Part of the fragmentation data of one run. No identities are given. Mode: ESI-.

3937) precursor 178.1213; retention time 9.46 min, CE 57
strong (>30%): 136.0994
medium (5-30%): 135.0961
weak (<5%): 78.9591 162.0981

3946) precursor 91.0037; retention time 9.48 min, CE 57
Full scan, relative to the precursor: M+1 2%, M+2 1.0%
strong (>30%): 74.9571 75.7934 85.5139

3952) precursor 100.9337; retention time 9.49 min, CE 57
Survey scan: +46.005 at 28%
strong (>30%): 52.4110 52.5908 63.3834 67.4274 73.1259 81.7653

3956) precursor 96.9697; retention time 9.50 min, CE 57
strong (>30%): 78.9591
medium (5-30%): 96.9696

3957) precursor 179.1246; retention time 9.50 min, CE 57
strong (>30%): 136.0994
medium (5-30%): 78.9591 179.1246
weak (<5%): 136.1239 162.0982

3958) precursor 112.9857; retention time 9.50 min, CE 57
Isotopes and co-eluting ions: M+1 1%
strong (>30%): 68.9958
medium (5-30%): 112.9851

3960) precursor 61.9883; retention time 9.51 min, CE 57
strong (>30%): 61.9883

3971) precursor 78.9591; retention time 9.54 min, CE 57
strong (>30%): 78.9591
weak (<5%): 62.9640

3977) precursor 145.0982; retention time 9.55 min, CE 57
strong (>30%): 115.9207 145.0982
weak (<5%): 98.0659 116.1556

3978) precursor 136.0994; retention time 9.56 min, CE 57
strong (>30%): 136.0994
weak (<5%): 87.0749 118.0887 119.0727

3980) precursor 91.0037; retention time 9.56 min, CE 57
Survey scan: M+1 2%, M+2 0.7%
strong (>30%): 66.9305 68.9356 68.9395 69.0250 70.0385 77.9942 80.9664

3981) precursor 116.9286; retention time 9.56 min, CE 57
strong (>30%): 99.9258 116.9286
medium (5-30%): 73.0295
weak (<5%): 99.0090 100.9261

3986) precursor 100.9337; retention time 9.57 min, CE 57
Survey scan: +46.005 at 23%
strong (>30%): 91.9351 100.9333

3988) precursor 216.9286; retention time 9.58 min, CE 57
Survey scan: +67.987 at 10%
strong (>30%): 78.9591 96.9697
medium (5-30%): 198.9181

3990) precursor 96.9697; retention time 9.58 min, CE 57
strong (>30%): 78.9591
medium (5-30%): 96.9697

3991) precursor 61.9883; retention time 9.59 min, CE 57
strong (>30%): 61.9883

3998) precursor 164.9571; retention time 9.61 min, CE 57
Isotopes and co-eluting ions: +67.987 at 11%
strong (>30%): 78.9591 96.9696
medium (5-30%): 75.0086
weak (<5%): 119.0490 147.0304 147.0443

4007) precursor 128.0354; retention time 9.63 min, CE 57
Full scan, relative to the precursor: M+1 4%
strong (>30%): 128.0354
weak (<5%): 92.4646

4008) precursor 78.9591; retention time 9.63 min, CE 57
strong (>30%): 78.9591
weak (<5%): 62.9641

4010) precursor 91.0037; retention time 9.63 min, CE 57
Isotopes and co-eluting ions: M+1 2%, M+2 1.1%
strong (>30%): 74.2365

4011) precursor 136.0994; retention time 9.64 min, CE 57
strong (>30%): 136.0994
weak (<5%): 51.0775 93.0346 104.9106 117.8627 118.0883

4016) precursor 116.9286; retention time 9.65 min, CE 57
strong (>30%): 99.9259 116.9286
medium (5-30%): 73.0295
weak (<5%): 99.0088 100.9260

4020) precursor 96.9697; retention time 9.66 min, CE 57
strong (>30%): 78.9591
medium (5-30%): 96.9697

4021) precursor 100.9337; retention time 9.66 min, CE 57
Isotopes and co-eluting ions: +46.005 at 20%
strong (>30%): 57.0831 74.0492 100.9331

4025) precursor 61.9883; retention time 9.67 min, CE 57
strong (>30%): 61.9883

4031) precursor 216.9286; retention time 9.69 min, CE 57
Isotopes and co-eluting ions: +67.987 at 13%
strong (>30%): 78.9591 96.9697
medium (5-30%): 116.9284 198.9177
weak (<5%): 99.9259 199.8507

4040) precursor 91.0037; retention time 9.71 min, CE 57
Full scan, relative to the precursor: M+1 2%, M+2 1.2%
strong (>30%): 64.1268 64.7018 66.7781 72.2443 74.6835 83.9842

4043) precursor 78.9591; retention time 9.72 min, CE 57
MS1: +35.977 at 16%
strong (>30%): 78.9591
weak (<5%): 62.9640 63.9624

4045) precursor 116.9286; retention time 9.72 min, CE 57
strong (>30%): 99.9259 116.9286
medium (5-30%): 73.0295
weak (<5%): 99.0086 100.9259

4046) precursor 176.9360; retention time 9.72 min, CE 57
strong (>30%): 78.9591
medium (5-30%): 158.9255 176.9358

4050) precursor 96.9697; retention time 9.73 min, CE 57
strong (>30%): 78.9591
medium (5-30%): 96.9696

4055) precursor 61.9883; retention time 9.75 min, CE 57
strong (>30%): 61.9883

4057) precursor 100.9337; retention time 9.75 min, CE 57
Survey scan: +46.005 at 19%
strong (>30%): 50.9625 74.1002 100.9329

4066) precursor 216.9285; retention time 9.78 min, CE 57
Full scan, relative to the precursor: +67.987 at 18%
strong (>30%): 78.9591 96.9697
medium (5-30%): 99.9260 116.9284 198.9180 199.8513

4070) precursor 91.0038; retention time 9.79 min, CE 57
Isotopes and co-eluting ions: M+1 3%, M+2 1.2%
strong (>30%): 54.7139 55.7109 81.0455

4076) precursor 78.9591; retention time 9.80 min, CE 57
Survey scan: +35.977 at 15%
strong (>30%): 78.9591
weak (<5%): 62.9641 63.9624

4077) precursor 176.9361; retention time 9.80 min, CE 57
strong (>30%): 78.9591
medium (5-30%): 158.9254 176.9360

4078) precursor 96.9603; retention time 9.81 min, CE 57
strong (>30%): 78.9591
medium (5-30%): 96.9602

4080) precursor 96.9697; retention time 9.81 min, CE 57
strong (>30%): 78.9591
medium (5-30%): 96.9697

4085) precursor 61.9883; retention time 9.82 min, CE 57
strong (>30%): 61.9883

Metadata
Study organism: Eggerthella lenta
Instrument: Thermo Q Exactive HF hybrid Orbitrap
This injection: material: Bacterial culture supernatant; chromatography: HILIC; ACQUITY UPLC BEH Amide (150 x 2.1mm,1.7um); strain: 2243; time: 56; time point: TP4
Study: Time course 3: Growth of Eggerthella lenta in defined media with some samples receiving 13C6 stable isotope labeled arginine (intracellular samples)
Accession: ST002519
